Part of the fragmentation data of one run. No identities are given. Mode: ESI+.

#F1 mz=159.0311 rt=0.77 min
mass/charge|Abundance
55.935|141
65.994|37
72.938|37
79.022|1000
81.018|992
90.948|32
117.003|50
128.951|129
135.945|57
146.962|47

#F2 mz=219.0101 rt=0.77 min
mass/charge|Abundance
61.012|177
140.996|74
157.011|56
159.007|1000
200.999|113
219.010|385

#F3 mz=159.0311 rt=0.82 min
mass/charge|Abundance
55.935|206
72.938|47
79.022|1000
81.018|960
90.948|41
107.998|41
117.003|45
128.951|187
135.945|85
146.961|82

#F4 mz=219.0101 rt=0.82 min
mass/charge|Abundance
61.012|156
140.996|63
157.011|65
159.007|1000
200.999|98
219.010|436

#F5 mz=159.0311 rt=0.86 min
mass/charge|Abundance
55.935|281
72.938|75
79.022|1000
81.018|1000
116.006|64
117.003|51
128.951|260
135.945|139
146.961|94
153.956|64

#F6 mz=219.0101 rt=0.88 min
mass/charge|Abundance
61.012|118
140.996|65
157.011|60
159.007|1000
201.000|113
219.010|381

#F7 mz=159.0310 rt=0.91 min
mass/charge|Abundance
55.935|397
72.938|90
79.022|1000
81.018|970
90.948|85
116.005|55
128.951|331
135.945|173
146.961|108
153.956|71

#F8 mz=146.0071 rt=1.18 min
mass/charge|Abundance
55.935|56
60.939|52
72.938|39
76.999|124
86.004|207
97.995|68
107.000|810
116.006|1000
118.967|210
119.975|51

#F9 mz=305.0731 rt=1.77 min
mass/charge|Abundance
153.023|32
171.033|50
209.049|201
227.059|562
245.070|1000
263.080|441
305.074|148

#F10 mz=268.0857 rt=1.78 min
mass/charge|Abundance
148.112|106
153.022|44
171.033|150
189.044|39
209.048|160
227.059|585
227.081|36
245.044|37
245.070|1000
263.080|410

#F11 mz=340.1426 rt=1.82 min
mass/charge|Abundance
107.049|174
109.028|317
133.101|185
161.096|345
189.091|416
207.102|263
225.112|1000
287.095|178
299.057|64
305.104|699

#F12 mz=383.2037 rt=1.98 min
mass/charge|Abundance
195.099|72
223.094|60
225.763|28
229.076|120
251.125|1000
307.152|32
337.161|311
349.197|45
351.177|65
383.208|689

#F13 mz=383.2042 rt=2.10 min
mass/charge|Abundance
120.055|44
195.100|130
207.100|287
223.095|43
234.122|41
251.125|161
263.124|188
337.162|124
351.179|47
383.207|1000

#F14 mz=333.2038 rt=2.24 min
mass/charge|Abundance
59.945|40
149.057|48
170.094|51
196.024|81
233.114|271
333.203|1000

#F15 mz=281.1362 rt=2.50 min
mass/charge|Abundance
93.032|141
133.063|233
193.084|1000
281.135|554

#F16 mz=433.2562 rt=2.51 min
mass/charge|Abundance
177.089|41
197.869|31
217.120|34
233.114|301
261.145|73
279.289|31
317.172|160
401.229|349
415.247|53
433.257|1000

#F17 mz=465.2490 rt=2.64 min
mass/charge|Abundance
149.057|1000
233.115|781
249.110|276
273.146|108
305.171|91
315.154|62
333.167|407
406.910|113
433.221|61
465.247|897

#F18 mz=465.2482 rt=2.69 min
mass/charge|Abundance
107.880|51
149.057|322
161.058|58
178.992|60
228.154|56
233.115|1000
305.171|69
333.167|238
465.243|783

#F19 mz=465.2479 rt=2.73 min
mass/charge|Abundance
64.021|56
161.057|91
162.066|65
228.035|61
233.115|1000
235.028|62
249.109|68
333.167|127
337.996|59
465.246|667

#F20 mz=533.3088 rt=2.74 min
mass/charge|Abundance
149.058|54
233.114|216
245.115|43
309.765|39
317.172|201
361.200|45
401.230|115
417.224|50
501.281|60
533.311|1000

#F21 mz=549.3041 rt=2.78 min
mass/charge|Abundance
149.057|358
233.115|415
245.115|74
249.109|78
273.146|62
291.154|54
317.172|184
333.166|178
406.888|76
549.303|1000

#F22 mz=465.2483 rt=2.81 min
mass/charge|Abundance
161.057|382
177.089|66
245.116|76
249.110|259
261.110|80
333.167|66
349.163|152
377.193|152
406.902|56
465.246|1000

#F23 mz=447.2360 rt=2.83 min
mass/charge|Abundance
140.112|79
161.057|81
231.100|659
277.142|79
315.157|587
331.150|123
369.195|109
406.925|100
415.212|129
447.235|1000

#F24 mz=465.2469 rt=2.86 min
mass/charge|Abundance
161.057|98
231.099|67
233.114|105
245.115|625
261.111|51
315.158|51
333.167|351
345.168|52
377.193|86
465.246|1000

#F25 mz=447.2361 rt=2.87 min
mass/charge|Abundance
161.058|142
177.089|119
231.099|489
245.115|157
277.141|87
315.157|738
331.152|88
413.232|85
415.209|235
447.234|1000

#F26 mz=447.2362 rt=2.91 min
mass/charge|Abundance
161.058|43
193.084|53
231.099|379
233.115|153
245.114|134
277.140|43
315.157|170
413.230|110
415.210|191
447.235|1000

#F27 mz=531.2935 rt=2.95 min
mass/charge|Abundance
59.062|55
231.100|253
245.113|61
261.145|65
315.157|328
399.214|243
406.910|95
406.959|90
499.272|52
531.292|1000

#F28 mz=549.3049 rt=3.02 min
mass/charge|Abundance
71.002|60
161.058|82
227.991|55
245.116|372
329.172|101
406.919|91
461.254|129
549.306|1000

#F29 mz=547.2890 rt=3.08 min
mass/charge|Abundance
149.057|53
161.058|211
176.080|50
231.099|303
245.115|128
315.157|278
331.152|142
397.200|85
415.209|183
547.287|1000

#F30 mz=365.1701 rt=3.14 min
mass/charge|Abundance
56.966|236
211.065|187
223.074|272
229.075|983
241.076|282
247.085|270
278.128|139
295.123|301
347.154|187
365.167|1000

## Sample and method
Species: Baliospermum solanifolium
Acquired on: Q Exactive
Preparation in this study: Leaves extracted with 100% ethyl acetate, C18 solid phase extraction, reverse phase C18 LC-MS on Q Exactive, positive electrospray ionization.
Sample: material: leaves; method: Q Exactive, reverse phase C18, ESI positive; extract: ethyl acetate (100%)
Study: sdiv ecometabolomics toydataset
